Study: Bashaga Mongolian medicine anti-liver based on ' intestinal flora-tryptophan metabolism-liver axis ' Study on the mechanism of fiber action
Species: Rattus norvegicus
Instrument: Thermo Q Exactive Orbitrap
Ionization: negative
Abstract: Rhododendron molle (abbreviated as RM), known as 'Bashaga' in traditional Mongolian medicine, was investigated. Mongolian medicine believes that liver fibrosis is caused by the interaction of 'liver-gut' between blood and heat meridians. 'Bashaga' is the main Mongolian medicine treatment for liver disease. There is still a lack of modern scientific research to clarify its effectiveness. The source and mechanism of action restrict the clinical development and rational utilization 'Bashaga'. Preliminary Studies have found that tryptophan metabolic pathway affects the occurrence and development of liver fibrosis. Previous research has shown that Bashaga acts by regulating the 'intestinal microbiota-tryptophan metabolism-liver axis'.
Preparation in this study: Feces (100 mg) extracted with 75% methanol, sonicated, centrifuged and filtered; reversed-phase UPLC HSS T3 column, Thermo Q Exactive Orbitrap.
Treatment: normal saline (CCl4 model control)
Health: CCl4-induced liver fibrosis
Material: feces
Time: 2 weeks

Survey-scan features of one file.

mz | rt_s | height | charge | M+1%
213.8662 | 108 | 1.8e4 | - | -
122.8930 | 110 | 3.8e5 | - | -
216.8532 | 110 | 2.8e5 | - | -
178.8331 | 110 | 2.6e5 | - | -
103.9189 | 110 | 2.5e5 | - | -
210.0878 | 110 | 2.0e5 | - | -
125.8720 | 110 | 1.9e5 | - | -
157.8620 | 110 | 1.3e5 | - | -
483.1355 | 110 | 1.3e5 | - | -
124.8900 | 110 | 1.3e5 | - | -
173.9253 | 110 | 1.2e5 | - | -
216.8803 | 110 | 1.1e5 | - | -
204.8631 | 110 | 1.1e5 | - | -
203.8448 | 110 | 9.4e4 | - | -
278.8648 | 110 | 8.5e4 | - | -
180.8302 | 110 | 8.4e4 | - | -
159.8591 | 110 | 7.9e4 | - | -
317.9366 | 110 | 7.1e4 | - | -
242.8873 | 110 | 6.9e4 | - | -
188.8576 | 110 | 6.9e4 | - | -
205.9149 | 110 | 6.8e4 | - | -
205.8604 | 110 | 5.9e4 | - | -
251.0048 | 110 | 5.4e4 | - | -
217.8604 | 110 | 5.4e4 | - | -
259.8352 | 110 | 5.3e4 | - | -
200.8581 | 110 | 4.8e4 | - | -
303.0722 | 110 | 4.6e4 | - | -
205.9353 | 110 | 3.6e4 | - | -
295.8312 | 110 | 3.5e4 | - | -
207.8317 | 110 | 3.4e4 | - | -
295.7360 | 110 | 3.4e4 | - | -
178.8832 | 110 | 3.4e4 | - | -
297.8271 | 110 | 3.1e4 | - | -
297.7332 | 110 | 3.0e4 | - | -
206.8239 | 110 | 3.0e4 | - | -
244.8844 | 110 | 3.0e4 | - | -
198.8078 | 110 | 2.8e4 | - | -
165.8935 | 110 | 2.7e4 | - | -
164.9263 | 110 | 2.5e4 | - | -
162.9325 | 110 | 2.4e4 | - | -
262.8512 | 110 | 2.3e4 | - | -
215.9960 | 110 | 2.3e4 | - | -
256.8930 | 110 | 2.2e4 | - | -
219.8622 | 110 | 2.1e4 | - | -
230.9966 | 110 | 2.1e4 | - | -
314.9683 | 110 | 2.1e4 | - | -
311.8519 | 110 | 2.0e4 | - | -
378.7782 | 110 | 1.9e4 | - | -
190.9277 | 112 | 3.2e5 | - | -
146.0448 | 112 | 2.1e5 | - | -
259.8776 | 112 | 1.6e5 | - | -
286.8966 | 112 | 5.0e4 | - | -
188.9120 | 112 | 5.0e4 | - | -
245.9709 | 112 | 4.7e4 | - | -
326.8464 | 112 | 4.1e4 | - | -
183.9125 | 112 | 3.4e4 | - | -
172.8626 | 112 | 3.2e4 | - | -
246.8863 | 112 | 3.1e4 | - | -
190.0137 | 112 | 2.7e4 | - | -
220.8726 | 112 | 2.6e4 | - | -
304.9839 | 112 | 2.4e4 | - | -
144.8719 | 112 | 2.0e4 | - | -
231.8824 | 114 | 1.3e5 | - | -
217.0825 | 114 | 1.2e5 | - | -
253.8427 | 114 | 8.8e4 | - | -
189.8654 | 114 | 6.3e4 | - | -
163.9127 | 114 | 5.2e4 | - | -
247.8535 | 114 | 4.7e4 | - | -
213.8826 | 114 | 4.5e4 | - | -
229.0463 | 114 | 3.4e4 | - | -
270.9104 | 114 | 3.3e4 | - | -
277.9841 | 114 | 3.1e4 | - | -
315.9214 | 114 | 2.7e4 | - | -
369.8436 | 114 | 2.6e4 | - | -
173.0447 | 114 | 2.4e4 | - | -
236.9291 | 114 | 2.4e4 | - | -
316.8697 | 114 | 2.3e4 | - | -
264.0022 | 114 | 2.3e4 | - | -
366.1041 | 114 | 2.2e4 | - | -
328.9522 | 114 | 2.2e4 | - | -
370.7896 | 114 | 2.0e4 | - | -
184.9141 | 114 | 2.0e4 | - | -
131.0702 | 114 | 2.0e4 | - | -
297.9294 | 114 | 1.9e4 | - | -
214.0828 | 114 | 1.8e4 | - | -
251.8458 | 116 | 4.3e5 | - | -
226.8236 | 116 | 2.8e5 | - | -
176.8361 | 116 | 2.6e5 | - | -
307.8560 | 116 | 1.9e5 | - | -
244.0461 | 116 | 1.6e5 | - | -
240.9018 | 116 | 1.6e5 | - | -
232.8584 | 116 | 1.5e5 | - | -
262.0020 | 116 | 1.4e5 | - | -
172.0606 | 116 | 1.2e5 | - | -
322.1143 | 116 | 1.2e5 | - | -
203.8552 | 116 | 1.1e5 | - | -
177.8439 | 116 | 7.5e4 | - | -
239.9031 | 116 | 7.2e4 | - | -
149.9121 | 116 | 5.6e4 | - | -
278.9921 | 116 | 5.2e4 | - | -
